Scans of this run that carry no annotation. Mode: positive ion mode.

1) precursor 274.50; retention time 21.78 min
very strong [> 60 %]: 149.022. medium [5–25 %]: 270.278, 263.234, 257.247, 245.227, 205.083, 150.026, 133.099, 109.099, 95.084, 81.069, 69.069, 67.053, 57.069.

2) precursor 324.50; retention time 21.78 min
very strong [> 60 %]: 314.278, 313.273. strong [25–60 %]: 239.237. medium [5–25 %]: 315.282, 257.248, 240.241, 123.117, 109.100, 95.085, 85.100, 83.085, 81.070, 71.085, 57.069.

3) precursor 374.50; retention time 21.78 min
very strong [> 60 %]: 353.266. strong [25–60 %]: 369.241, 354.270. medium [5–25 %]: 371.236, 370.243, 355.272, 315.278, 149.024. weak [≤ 5 %]: 367.322, 359.305, 356.237, 337.309, 333.287, 133.097.

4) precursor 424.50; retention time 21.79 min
very strong [> 60 %]: 421.332, 405.337, 403.347, 387.326, 385.310. strong [25–60 %]: 419.316, 415.327, 413.337, 411.322, 406.339, 404.344, 401.335, 388.329, 375.325.

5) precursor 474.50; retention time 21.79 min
very strong [> 60 %]: 467.370, 465.359, 463.341, 455.352, 449.360, 447.344, 437.340, 431.350, 429.336, 413.338, 403.355, 395.348, 281.246. strong [25–60 %]: 411.325.

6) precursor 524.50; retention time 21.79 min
very strong [> 60 %]: 519.400, 513.353, 503.406, 501.391, 281.246. strong [25–60 %]: 521.418, 517.384, 509.378, 507.349, 505.326, 491.369, 475.378, 473.360, 403.353.

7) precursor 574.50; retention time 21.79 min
very strong [> 60 %]: 563.265. strong [25–60 %]: 564.270, 559.385, 557.360, 551.369, 550.629. medium [5–25 %]: 561.474, 561.408, 559.469, 558.364, 555.349, 553.392, 552.381, 279.230.

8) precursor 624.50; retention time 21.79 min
very strong [> 60 %]: 621.417, 619.466, 615.439, 610.188. strong [25–60 %]: 620.469, 618.467, 617.459, 616.450, 611.182, 609.460, 607.446, 605.422, 603.406, 355.068.

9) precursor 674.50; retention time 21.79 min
very strong [> 60 %]: 353.267. strong [25–60 %]: 354.270, 331.286, 184.073. medium [5–25 %]: 664.457, 663.450, 661.529, 659.398, 652.497, 651.528, 369.240, 348.311, 332.288, 313.275.

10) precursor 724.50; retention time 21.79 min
very strong [> 60 %]: 701.557, 184.072. strong [25–60 %]: 708.509, 707.503, 703.566, 702.560. medium [5–25 %]: 717.563, 709.495, 706.507, 705.528, 704.568, 701.406, 680.435, 185.074.

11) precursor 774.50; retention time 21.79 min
very strong [> 60 %]: 756.551, 184.073. strong [25–60 %]: 769.550, 768.529, 767.551, 760.579, 757.550. medium [5–25 %]: 772.565, 770.538, 766.529, 761.560, 758.559, 758.228, 754.534.

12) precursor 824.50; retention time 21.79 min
very strong [> 60 %]: 806.566. strong [25–60 %]: 820.523, 807.572, 184.072. medium [5–25 %]: 822.538, 821.528, 819.509, 818.510, 809.578, 808.571, 805.555, 804.551, 803.499, 785.448.

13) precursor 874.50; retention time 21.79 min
very strong [> 60 %]: 870.612. strong [25–60 %]: 871.619, 867.586, 866.586, 862.635, 603.534. medium [5–25 %]: 872.620, 869.562, 868.580, 863.614, 627.530, 604.540, 599.500, 577.518.

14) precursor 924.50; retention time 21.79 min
very strong [> 60 %]: 915.637, 914.643, 911.609, 910.610. strong [25–60 %]: 901.514, 627.529. medium [5–25 %]: 919.590, 916.643, 913.588, 912.623, 909.530, 902.513, 628.540, 307.259.

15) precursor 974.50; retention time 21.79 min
very strong [> 60 %]: 954.638. strong [25–60 %]: 959.642, 958.672, 955.641. medium [5–25 %]: 966.564, 965.487, 963.495, 960.672, 960.595, 957.600, 956.629, 951.543, 937.607, 307.260.

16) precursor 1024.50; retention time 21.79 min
very strong [> 60 %]: 1019.597. strong [25–60 %]: 1021.594, 1020.600. medium [5–25 %]: 1022.763, 1022.598, 1012.702, 1008.624, 1004.619, 1003.699, 1003.630, 1002.699, 1001.657, 1000.668, 529.334.

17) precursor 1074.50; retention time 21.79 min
very strong [> 60 %]: 1067.643, 1064.621, 1063.619. strong [25–60 %]: 1068.649, 1065.623. medium [5–25 %]: 1071.657, 1070.675, 1069.639, 1066.658, 1062.644, 1060.630, 1058.561, 589.287, 577.381.

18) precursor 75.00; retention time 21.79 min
very strong [> 60 %]: 59.049. medium [5–25 %]: 69.045, 61.028, 60.047, 53.040, 53.003. weak [≤ 5 %]: 70.065, 68.046, 65.045, 60.082, 58.878, 56.052, 55.054, 54.005.

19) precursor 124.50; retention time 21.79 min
very strong [> 60 %]: 118.084, 59.049. strong [25–60 %]: 122.095, 121.029, 77.039, 73.063, 65.037. medium [5–25 %]: 119.085, 107.071, 91.053, 72.078, 70.064, 58.065, 55.053.

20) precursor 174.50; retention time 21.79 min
very strong [> 60 %]: 158.154. strong [25–60 %]: 149.024. medium [5–25 %]: 163.130, 163.040, 159.158, 158.099, 135.107, 135.045, 107.077, 102.091, 93.065, 79.053, 77.038, 73.064.

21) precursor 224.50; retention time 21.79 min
very strong [> 60 %]: 205.159, 149.023. strong [25–60 %]: 220.183, 163.148. medium [5–25 %]: 219.176, 145.100, 121.101, 107.086, 95.085, 93.069, 91.052, 79.053, 77.037, 67.054.

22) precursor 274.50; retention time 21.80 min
very strong [> 60 %]: 149.024. medium [5–25 %]: 270.281, 263.238, 256.303, 245.227, 205.088, 150.027, 95.087, 81.070, 67.055, 57.070. weak [≤ 5 %]: 133.099, 83.086, 69.070.

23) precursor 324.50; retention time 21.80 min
very strong [> 60 %]: 314.274, 313.272. strong [25–60 %]: 239.236. medium [5–25 %]: 315.281, 257.246, 240.239, 123.115, 109.100, 95.084, 85.100, 83.085, 81.069, 71.084, 57.069.

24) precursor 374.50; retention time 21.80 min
very strong [> 60 %]: 353.264. strong [25–60 %]: 369.239, 354.268. medium [5–25 %]: 371.237, 370.243, 361.306, 355.270, 333.289, 315.277, 149.022. weak [≤ 5 %]: 363.309, 354.333, 119.086, 95.084.

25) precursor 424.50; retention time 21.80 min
very strong [> 60 %]: 405.338, 403.347, 387.324. strong [25–60 %]: 421.329, 419.312, 413.338, 411.325, 406.338, 404.341, 401.330, 388.326, 385.307. medium [5–25 %]: 422.332, 415.296.

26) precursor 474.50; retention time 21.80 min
very strong [> 60 %]: 467.372, 465.357, 463.342, 455.352, 449.360, 447.347, 437.342, 431.352, 429.338, 413.339, 403.356, 395.347, 281.246. strong [25–60 %]: 417.367.

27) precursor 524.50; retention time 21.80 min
very strong [> 60 %]: 521.417, 519.400, 513.354, 505.326, 503.406, 501.391. strong [25–60 %]: 520.405, 517.386, 515.370, 509.377, 507.353, 502.397, 473.362, 281.246.

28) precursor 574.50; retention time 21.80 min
very strong [> 60 %]: 563.264. strong [25–60 %]: 564.268, 559.383, 557.360, 550.628. medium [5–25 %]: 561.411, 560.393, 555.344, 552.385, 551.632, 551.369, 521.417, 519.402, 279.230.

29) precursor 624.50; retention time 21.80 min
very strong [> 60 %]: 621.415, 619.462, 617.454, 615.443, 611.375, 607.434, 605.426, 603.536, 603.403, 601.389. strong [25–60 %]: 618.455, 613.424, 613.321, 610.188.

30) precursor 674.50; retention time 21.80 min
very strong [> 60 %]: 353.265. strong [25–60 %]: 663.439, 331.282, 184.073. medium [5–25 %]: 667.412, 664.453, 661.525, 659.410, 657.387, 651.454, 369.239, 354.269, 348.309, 313.271.

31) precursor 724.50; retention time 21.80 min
very strong [> 60 %]: 707.506, 701.558, 184.072. strong [25–60 %]: 708.503, 703.572, 702.563. medium [5–25 %]: 716.529, 709.504, 706.505, 705.567, 704.568, 701.412, 680.435, 185.076.

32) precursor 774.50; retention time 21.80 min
very strong [> 60 %]: 756.551, 184.073. strong [25–60 %]: 772.549, 770.516, 769.556, 768.532, 767.543, 760.581, 758.560, 757.548. medium [5–25 %]: 771.511, 761.576, 755.461, 754.524.

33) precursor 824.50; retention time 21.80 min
very strong [> 60 %]: 806.570. strong [25–60 %]: 821.535, 820.524, 807.573, 184.073. medium [5–25 %]: 822.540, 819.521, 818.505, 814.567, 808.574, 805.552, 804.553, 803.486, 785.443.

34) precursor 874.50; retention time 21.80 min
very strong [> 60 %]: 870.616. strong [25–60 %]: 871.620, 866.585, 603.541. medium [5–25 %]: 872.602, 869.554, 868.568, 867.595, 863.605, 862.655, 854.566, 852.524, 599.509, 307.264.

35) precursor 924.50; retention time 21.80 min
very strong [> 60 %]: 914.637, 910.603. strong [25–60 %]: 915.637, 912.611, 911.614, 901.514. medium [5–25 %]: 919.583, 916.628, 913.594, 909.552, 903.514, 902.527, 627.530, 307.260.

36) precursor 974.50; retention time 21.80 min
very strong [> 60 %]: 955.634, 954.639. strong [25–60 %]: 959.610, 958.657, 956.638. medium [5–25 %]: 970.664, 963.603, 963.485, 961.609, 960.650, 957.653, 937.618, 844.528, 307.264.

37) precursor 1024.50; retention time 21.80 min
very strong [> 60 %]: 1020.595, 1019.593. strong [25–60 %]: 1021.596. medium [5–25 %]: 1022.745, 1022.599, 1007.637, 1004.647, 1003.696, 1003.624, 1002.680, 1000.684. weak [≤ 5 %]: 1009.577, 1008.646, 1001.670.

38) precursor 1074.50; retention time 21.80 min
very strong [> 60 %]: 1067.662, 1064.621, 1063.621. strong [25–60 %]: 1068.646, 1065.606. medium [5–25 %]: 1072.552, 1071.670, 1070.658, 1069.661, 1066.631, 1062.615, 1053.601. weak [≤ 5 %]: 1058.498, 1057.632.

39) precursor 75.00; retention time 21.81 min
very strong [> 60 %]: 59.050. medium [5–25 %]: 70.066, 69.045, 61.030, 60.050, 55.055, 53.040, 53.003. weak [≤ 5 %]: 73.062, 72.048, 68.050, 65.040, 57.032, 56.053.

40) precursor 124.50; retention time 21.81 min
very strong [> 60 %]: 118.085, 59.049. strong [25–60 %]: 122.095, 121.029, 77.038, 73.064, 65.037, 58.065. medium [5–25 %]: 107.070, 105.070, 93.057, 91.053, 79.054, 55.054.

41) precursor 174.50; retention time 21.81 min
very strong [> 60 %]: 158.154. strong [25–60 %]: 149.023. medium [5–25 %]: 163.139, 159.114, 149.099, 135.100, 135.045, 121.096, 107.084, 105.070, 102.091, 91.052, 57.070, 55.054.

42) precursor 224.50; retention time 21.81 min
very strong [> 60 %]: 205.160, 149.023. strong [25–60 %]: 220.182, 219.175, 207.172, 206.160, 93.070, 81.070. medium [5–25 %]: 159.067, 145.100, 121.102, 95.086, 91.054, 67.054.

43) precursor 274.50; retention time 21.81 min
very strong [> 60 %]: 149.023. medium [5–25 %]: 263.236, 245.225, 205.087, 150.026, 95.086, 81.069, 67.054, 57.069. weak [≤ 5 %]: 270.278, 256.297, 121.100, 121.030, 69.070.

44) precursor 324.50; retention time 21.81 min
very strong [> 60 %]: 314.276, 313.272. strong [25–60 %]: 257.246, 239.236, 71.085. medium [5–25 %]: 315.279, 240.240, 123.116, 109.101, 95.085, 85.101, 83.085, 81.069, 57.070.

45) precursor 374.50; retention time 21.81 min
very strong [> 60 %]: 353.266. strong [25–60 %]: 369.241, 354.271. medium [5–25 %]: 371.237, 370.245, 355.273, 333.294, 315.279, 149.021. weak [≤ 5 %]: 368.315, 363.308, 357.156, 356.306, 356.239.

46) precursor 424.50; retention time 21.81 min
very strong [> 60 %]: 405.339, 403.344, 387.328. strong [25–60 %]: 421.337, 419.322, 417.359, 415.339, 413.343, 411.329, 406.341, 404.337, 401.339, 388.330, 385.313.

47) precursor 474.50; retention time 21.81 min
very strong [> 60 %]: 467.375, 463.342, 455.355, 449.363, 447.348, 437.343, 431.352, 417.372, 413.342, 403.357, 395.351. strong [25–60 %]: 465.359, 429.339, 281.247.

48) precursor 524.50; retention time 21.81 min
very strong [> 60 %]: 519.402, 513.358, 505.329, 503.408, 501.393. strong [25–60 %]: 521.418, 520.409, 517.388, 509.379, 507.355, 504.413, 502.398, 473.364, 281.248.

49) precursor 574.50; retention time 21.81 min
very strong [> 60 %]: 563.263. strong [25–60 %]: 564.267, 559.382, 557.360, 551.369, 550.628. medium [5–25 %]: 561.408, 559.467, 558.365, 555.344, 552.383, 551.628, 519.403, 279.230.

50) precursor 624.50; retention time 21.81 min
very strong [> 60 %]: 621.410, 619.467, 617.448, 615.448, 610.179, 607.435, 605.422, 603.526, 603.396, 601.388. strong [25–60 %]: 618.448, 613.331, 355.067, 279.231.

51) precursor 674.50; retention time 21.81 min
very strong [> 60 %]: 353.268. strong [25–60 %]: 663.449, 651.520, 369.243, 354.273, 331.285, 184.074. medium [5–25 %]: 665.440, 664.448, 659.391, 657.403, 652.445, 348.312, 313.274.

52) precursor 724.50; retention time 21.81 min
very strong [> 60 %]: 707.506, 701.563, 184.074. strong [25–60 %]: 708.505, 703.574, 702.563. medium [5–25 %]: 718.553, 716.537, 709.509, 706.509, 704.564, 701.400, 680.439, 185.076.

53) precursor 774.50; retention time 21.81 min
very strong [> 60 %]: 756.555, 184.074. strong [25–60 %]: 770.526, 769.548, 768.545, 767.554, 760.573, 758.560, 757.559. medium [5–25 %]: 772.574, 771.531, 765.514, 761.570, 755.429.

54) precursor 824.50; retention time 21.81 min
very strong [> 60 %]: 806.569. strong [25–60 %]: 820.521, 807.573, 184.073. medium [5–25 %]: 822.547, 821.531, 818.504, 814.547, 809.568, 808.570, 805.540, 804.563, 803.495, 761.445.

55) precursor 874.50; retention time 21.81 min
very strong [> 60 %]: 871.612, 870.615. strong [25–60 %]: 872.595, 867.586, 866.582, 603.533. medium [5–25 %]: 869.546, 863.618, 862.642, 853.556, 852.542, 604.537, 599.499, 307.262.

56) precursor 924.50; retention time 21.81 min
very strong [> 60 %]: 914.641, 910.614. strong [25–60 %]: 915.648, 912.606, 911.609, 902.515, 901.532. medium [5–25 %]: 916.652, 916.595, 915.572, 913.591, 903.513, 627.541, 307.264.

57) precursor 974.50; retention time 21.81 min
very strong [> 60 %]: 954.640. strong [25–60 %]: 958.663, 955.638. medium [5–25 %]: 968.584, 963.606, 963.478, 960.600, 959.667, 959.593, 957.648, 956.642, 938.619, 937.614, 307.266.

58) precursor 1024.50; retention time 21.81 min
very strong [> 60 %]: 1020.599, 1019.594. strong [25–60 %]: 1021.597. medium [5–25 %]: 1022.762, 1022.601, 1015.587, 1007.642, 1007.530, 1004.653, 1003.635, 1002.687, 1000.659. weak [≤ 5 %]: 1002.511, 563.297.

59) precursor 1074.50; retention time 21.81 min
very strong [> 60 %]: 1067.652, 1064.616, 1063.616. strong [25–60 %]: 1069.641, 1068.643, 1065.622. medium [5–25 %]: 1070.650, 1066.638, 1063.105, 1062.627, 1060.610, 1058.502, 1052.641, 1051.637.

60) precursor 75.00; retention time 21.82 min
very strong [> 60 %]: 59.049. medium [5–25 %]: 73.066, 72.079, 69.045, 61.043, 61.028, 60.048, 55.054, 53.039, 53.001, 50.014. weak [≤ 5 %]: 70.066, 58.883, 56.049.

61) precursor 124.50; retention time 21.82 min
very strong [> 60 %]: 118.084, 59.049. strong [25–60 %]: 122.096, 121.027, 91.054, 81.067, 73.065, 65.038. medium [5–25 %]: 108.079, 93.058, 79.054, 77.038, 67.054, 55.053.

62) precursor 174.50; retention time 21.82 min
very strong [> 60 %]: 158.156. strong [25–60 %]: 149.025. medium [5–25 %]: 170.099, 162.118, 149.098, 135.105, 135.044, 131.089, 107.086, 93.070, 79.056, 77.039, 73.065, 55.056.

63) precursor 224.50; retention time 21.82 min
very strong [> 60 %]: 205.160, 149.025. strong [25–60 %]: 220.181, 163.150. medium [5–25 %]: 219.172, 206.162, 195.132, 141.004, 135.118, 119.088, 95.087, 93.071, 91.056, 81.071.

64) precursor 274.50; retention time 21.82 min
very strong [> 60 %]: 149.023. medium [5–25 %]: 270.280, 263.237, 256.300, 245.223, 205.088, 150.026. weak [≤ 5 %]: 201.046, 135.116, 133.100, 121.027, 95.084, 81.069, 57.070.

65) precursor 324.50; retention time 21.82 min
very strong [> 60 %]: 314.280, 313.274, 239.238. strong [25–60 %]: 257.249. medium [5–25 %]: 315.283, 312.363, 240.242, 123.117, 109.100, 95.085, 85.101, 81.069, 71.085, 57.070.

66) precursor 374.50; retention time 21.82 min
very strong [> 60 %]: 353.267. strong [25–60 %]: 369.242, 354.272. medium [5–25 %]: 371.241, 370.247, 355.274, 315.281, 149.025. weak [≤ 5 %]: 368.318, 363.315, 361.312, 356.316, 356.237, 333.288.

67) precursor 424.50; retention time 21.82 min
very strong [> 60 %]: 405.338, 403.340, 387.327. strong [25–60 %]: 421.331, 419.321, 415.335, 411.326, 406.344, 404.343, 401.333, 388.330, 385.312. medium [5–25 %]: 417.369, 377.342.

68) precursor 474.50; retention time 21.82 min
very strong [> 60 %]: 467.371, 463.342, 455.352, 449.360, 447.346, 431.351, 429.336, 417.369, 413.341, 403.354, 395.350. strong [25–60 %]: 465.361, 281.246, 223.168.

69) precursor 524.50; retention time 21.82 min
very strong [> 60 %]: 519.401, 513.355, 505.328, 503.405, 501.391. strong [25–60 %]: 521.416, 520.405, 517.387, 515.370, 509.378, 507.347, 502.396, 473.362, 281.247.

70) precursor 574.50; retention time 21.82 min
very strong [> 60 %]: 563.262. strong [25–60 %]: 564.266, 559.380, 557.361, 551.366, 550.626. medium [5–25 %]: 561.406, 560.385, 558.365, 555.345, 553.373, 552.379, 551.633, 279.232.

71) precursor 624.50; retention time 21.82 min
very strong [> 60 %]: 621.414, 619.467, 617.459, 615.446, 610.185, 607.442, 605.427, 603.532, 603.407. strong [25–60 %]: 618.466, 616.448, 613.324, 609.454, 601.394.

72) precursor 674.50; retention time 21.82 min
very strong [> 60 %]: 353.268. strong [25–60 %]: 663.450, 331.287, 184.074. medium [5–25 %]: 665.425, 664.452, 661.528, 659.408, 658.449, 651.470, 369.244, 354.270, 348.313, 313.273.

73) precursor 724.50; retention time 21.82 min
very strong [> 60 %]: 707.510, 701.562, 184.074. strong [25–60 %]: 708.511, 703.574, 702.565. medium [5–25 %]: 717.542, 716.552, 709.502, 706.508, 704.580, 701.424, 680.439, 185.077.

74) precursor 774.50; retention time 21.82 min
very strong [> 60 %]: 756.552, 184.073. strong [25–60 %]: 769.553, 768.539, 767.550, 760.572, 758.562, 757.556. medium [5–25 %]: 772.556, 771.546, 770.517, 765.542, 761.586, 754.537.

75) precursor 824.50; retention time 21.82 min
very strong [> 60 %]: 806.568. strong [25–60 %]: 820.523, 808.567, 807.569, 184.073. medium [5–25 %]: 822.538, 821.524, 819.519, 818.510, 809.561, 805.552, 804.543, 803.488, 785.449.

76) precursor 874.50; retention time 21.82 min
very strong [> 60 %]: 871.618, 870.618, 866.584. strong [25–60 %]: 867.600, 603.538. medium [5–25 %]: 872.639, 869.555, 868.553, 862.644, 854.575, 853.580, 851.554, 604.533, 307.263.

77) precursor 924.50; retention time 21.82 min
very strong [> 60 %]: 914.646, 911.617, 910.610. strong [25–60 %]: 916.643, 915.629, 912.607, 901.516. medium [5–25 %]: 920.610, 913.590, 903.527, 902.518, 628.535, 627.538, 307.265.

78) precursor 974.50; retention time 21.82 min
very strong [> 60 %]: 954.637. strong [25–60 %]: 959.660, 958.665, 955.644. medium [5–25 %]: 966.455, 964.496, 963.635, 963.475, 962.481, 960.595, 957.628, 956.635, 937.614, 307.264.

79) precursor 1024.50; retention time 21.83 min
very strong [> 60 %]: 1019.592. strong [25–60 %]: 1021.593, 1020.598, 1003.648, 1002.691. medium [5–25 %]: 1022.755, 1022.586, 1007.634, 1006.687, 1005.718, 1004.651, 1000.672, 561.221, 307.262.

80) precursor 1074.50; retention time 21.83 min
very strong [> 60 %]: 1067.649, 1063.620. strong [25–60 %]: 1069.656, 1068.657, 1064.629. medium [5–25 %]: 1072.637, 1070.644, 1066.601, 1065.632, 1062.714, 1059.634, 1057.692, 1053.662, 1052.665.

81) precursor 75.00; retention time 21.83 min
very strong [> 60 %]: 59.049. medium [5–25 %]: 70.064, 69.044, 61.028, 60.048, 55.055, 53.039, 53.002. weak [≤ 5 %]: 73.063, 68.045, 65.036, 58.867, 58.027, 51.023.

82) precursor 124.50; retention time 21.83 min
very strong [> 60 %]: 118.088, 59.051. strong [25–60 %]: 122.095, 73.065, 65.039, 58.066. medium [5–25 %]: 121.030, 119.091, 114.091, 107.082, 93.056, 91.055, 77.040, 55.056.

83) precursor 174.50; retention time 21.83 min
very strong [> 60 %]: 158.156. strong [25–60 %]: 149.025. medium [5–25 %]: 163.040, 159.160, 157.092, 149.116, 135.098, 135.045, 117.059, 107.086, 102.093, 79.055, 73.066, 55.055.

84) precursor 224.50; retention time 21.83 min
very strong [> 60 %]: 205.158, 149.023. strong [25–60 %]: 217.107, 206.169. medium [5–25 %]: 220.184, 207.169, 195.129, 177.054, 163.149, 159.066, 131.082, 121.100, 93.070, 91.054.

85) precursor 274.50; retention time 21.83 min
very strong [> 60 %]: 149.023. medium [5–25 %]: 270.278, 263.238, 256.300, 245.223, 205.085, 150.025, 133.099, 121.101, 95.086, 81.071, 67.055. weak [≤ 5 %]: 135.116, 57.070.

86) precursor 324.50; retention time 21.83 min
very strong [> 60 %]: 314.280, 313.273. strong [25–60 %]: 239.237. medium [5–25 %]: 315.282, 257.249, 240.241, 123.116, 109.100, 95.085, 85.100, 83.084, 81.069, 71.085, 57.069.

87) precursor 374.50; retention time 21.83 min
very strong [> 60 %]: 353.267. strong [25–60 %]: 369.240, 354.271. medium [5–25 %]: 371.241, 370.243, 355.271, 315.280, 149.024. weak [≤ 5 %]: 368.316, 363.315, 357.158, 356.239, 333.293, 316.286.

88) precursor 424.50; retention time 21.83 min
very strong [> 60 %]: 405.335, 403.341, 387.324. strong [25–60 %]: 421.331, 419.317, 417.366, 415.340, 413.339, 411.325, 406.340, 401.333, 388.327, 385.309. medium [5–25 %]: 404.338.

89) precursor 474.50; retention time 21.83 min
very strong [> 60 %]: 467.371, 465.358, 463.338, 455.353, 449.361, 447.344, 431.351, 429.337, 417.369, 413.341, 403.355, 395.349. strong [25–60 %]: 437.343, 223.169.

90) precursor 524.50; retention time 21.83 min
very strong [> 60 %]: 519.402, 505.326, 503.404, 501.392. strong [25–60 %]: 521.417, 520.403, 517.386, 515.370, 513.353, 509.371, 507.350, 506.331, 504.409, 502.398.

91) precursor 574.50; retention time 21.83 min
very strong [> 60 %]: 563.265. strong [25–60 %]: 564.270, 561.410, 559.384, 557.359, 551.368, 550.629. medium [5–25 %]: 560.385, 558.364, 555.346, 552.381, 551.632, 519.407, 279.232.

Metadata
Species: Homo sapiens
Mass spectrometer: TripleTOF 5600+
Sample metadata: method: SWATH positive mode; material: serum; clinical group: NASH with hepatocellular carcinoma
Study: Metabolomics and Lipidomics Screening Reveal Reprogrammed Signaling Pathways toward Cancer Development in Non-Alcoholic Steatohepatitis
